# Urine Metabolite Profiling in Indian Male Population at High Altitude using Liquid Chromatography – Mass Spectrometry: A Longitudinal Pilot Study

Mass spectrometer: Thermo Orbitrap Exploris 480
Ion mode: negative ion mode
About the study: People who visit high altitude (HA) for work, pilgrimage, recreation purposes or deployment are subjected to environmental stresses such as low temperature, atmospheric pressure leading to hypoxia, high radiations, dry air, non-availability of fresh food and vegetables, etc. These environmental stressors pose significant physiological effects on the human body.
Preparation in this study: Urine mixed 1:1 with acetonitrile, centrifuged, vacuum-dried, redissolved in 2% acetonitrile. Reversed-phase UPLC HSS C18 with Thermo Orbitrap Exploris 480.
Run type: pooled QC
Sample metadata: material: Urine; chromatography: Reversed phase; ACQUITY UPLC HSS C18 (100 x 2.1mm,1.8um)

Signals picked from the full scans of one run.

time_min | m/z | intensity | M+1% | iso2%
4.95 | 210.0402 | 9.5e6 | - | -
4.95 | 186.0555 | 9.2e6 | - | -
4.95 | 264.0982 | 6.7e6 | - | -
4.95 | 357.1180 | 5.9e6 | - | -
4.95 | 245.1288 | 4.5e6 | - | -
4.95 | 545.0890 | 4.2e6 | - | -
4.95 | 221.0925 | 3.1e6 | - | -
4.97 | 180.0119 | 1.9e7 | - | -
4.97 | 424.1865 | 1.5e7 | - | -
4.97 | 233.1023 | 1.3e7 | - | -
4.97 | 309.0542 | 1.3e7 | - | -
4.97 | 571.0681 | 1.2e7 | - | -
4.97 | 315.0713 | 1.1e7 | - | -
4.97 | 478.1373 | 9.9e6 | - | -
4.97 | 293.1233 | 8.2e6 | - | -
4.97 | 203.0919 | 7.8e6 | - | -
4.97 | 423.0227 | 7.4e6 | - | -
4.97 | 179.0341 | 5.4e6 | - | -
4.97 | 668.2001 | 4.9e6 | - | -
4.97 | 349.0586 | 4.1e6 | - | -
4.97 | 317.1234 | 3.8e6 | - | -
4.97 | 297.0542 | 3.3e6 | - | -
4.97 | 328.1029 | 3.2e6 | - | -
4.97 | 399.0378 | 2.5e6 | - | -
4.97 | 190.0504 | 2.5e6 | - | -
4.98 | 245.0118 | 1.8e7 | - | -
4.98 | 293.1135 | 1.7e7 | - | -
4.98 | 233.0118 | 1.6e7 | - | -
4.98 | 197.0086 | 1.1e7 | - | -
4.98 | 228.0870 | 9.4e6 | - | -
4.98 | 395.1545 | 8.4e6 | - | -
4.98 | 419.1546 | 6.8e6 | - | -
4.98 | 431.1446 | 5.3e6 | - | -
4.98 | 286.0746 | 4.3e6 | - | -
4.98 | 371.1336 | 4.1e6 | - | -
4.98 | 350.1268 | 2.6e6 | - | -
5.00 | 230.1027 | 1.5e7 | - | -
5.00 | 382.0767 | 1.2e7 | - | -
5.00 | 417.1390 | 1.2e7 | - | -
5.00 | 379.0900 | 9.3e6 | - | -
5.00 | 239.1031 | 8.0e6 | - | -
5.00 | 340.0663 | 6.6e6 | - | -
5.00 | 423.2125 | 6.1e6 | - | -
5.00 | 386.1082 | 5.8e6 | - | -
5.00 | 349.1491 | 5.0e6 | - | -
5.00 | 307.1213 | 4.4e6 | - | -
5.00 | 291.0536 | 4.0e6 | - | -
5.00 | 246.0070 | 3.9e6 | - | -
5.00 | 304.0852 | 3.5e6 | - | -
5.00 | 407.2173 | 3.4e6 | - | -
5.00 | 321.1005 | 3.2e6 | - | -
5.00 | 272.1131 | 3.1e6 | - | -
5.00 | 385.0764 | 2.6e6 | - | -
5.02 | 179.0477 | 1.8e7 | 16 | -
5.02 | 373.0764 | 1.4e7 | - | -
5.02 | 407.1082 | 1.3e7 | - | -
5.02 | 166.0505 | 1.2e7 | - | -
5.02 | 258.0434 | 1.0e7 | - | -
5.02 | 150.0557 | 7.7e6 | - | -
5.02 | 300.0175 | 7.3e6 | - | -
5.02 | 160.0399 | 6.4e6 | - | -
5.02 | 316.1393 | 5.4e6 | - | -
5.02 | 148.0401 | 5.4e6 | - | -
5.02 | 602.2703 | 5.4e6 | - | -
5.02 | 276.0902 | 5.4e6 | - | -
5.02 | 214.0270 | 5.3e6 | - | -
5.02 | 257.1023 | 5.2e6 | - | -
5.02 | 301.1397 | 4.1e6 | - | -
5.02 | 321.0278 | 4.1e6 | - | -
5.02 | 368.0973 | 3.7e6 | - | -
5.02 | 240.0329 | 3.2e6 | - | -
5.02 | 329.1234 | 3.1e6 | - | -
5.02 | 343.1023 | 2.9e6 | - | -
5.02 | 363.1285 | 2.8e6 | - | -
5.02 | 351.1649 | 2.5e6 | - | -
5.03 | 377.1440 | 2.0e7 | 22 | -
5.03 | 123.0449 | 1.5e7 | - | -
5.03 | 361.1493 | 1.2e7 | 25 | -
5.03 | 379.1597 | 1.1e7 | - | -
5.03 | 226.3874 | 1.0e7 | - | -
5.03 | 487.1344 | 7.1e6 | - | -
5.03 | 399.1284 | 7.1e6 | - | -
5.03 | 108.0215 | 6.8e6 | - | -
5.03 | 204.0009 | 6.7e6 | - | -
5.03 | 254.9995 | 6.2e6 | - | -
5.03 | 314.0510 | 5.0e6 | - | -
5.03 | 317.0870 | 4.6e6 | - | -
5.03 | 256.1183 | 3.9e6 | - | -
5.03 | 331.1390 | 3.4e6 | - | -
5.03 | 367.1022 | 3.3e6 | - | -
5.03 | 245.1023 | 3.1e6 | - | -
5.03 | 241.1075 | 3.1e6 | - | -
5.03 | 387.1286 | 2.9e6 | - | -
5.03 | 463.1809 | 2.8e6 | - | -
5.03 | 216.0240 | 2.7e6 | - | -
5.05 | 261.0430 | 1.6e7 | - | -
5.05 | 403.1958 | 1.6e7 | - | -
5.05 | 385.1128 | 1.4e7 | 16 | -
5.05 | 175.0243 | 1.4e7 | - | -
5.05 | 434.1289 | 1.2e7 | - | -
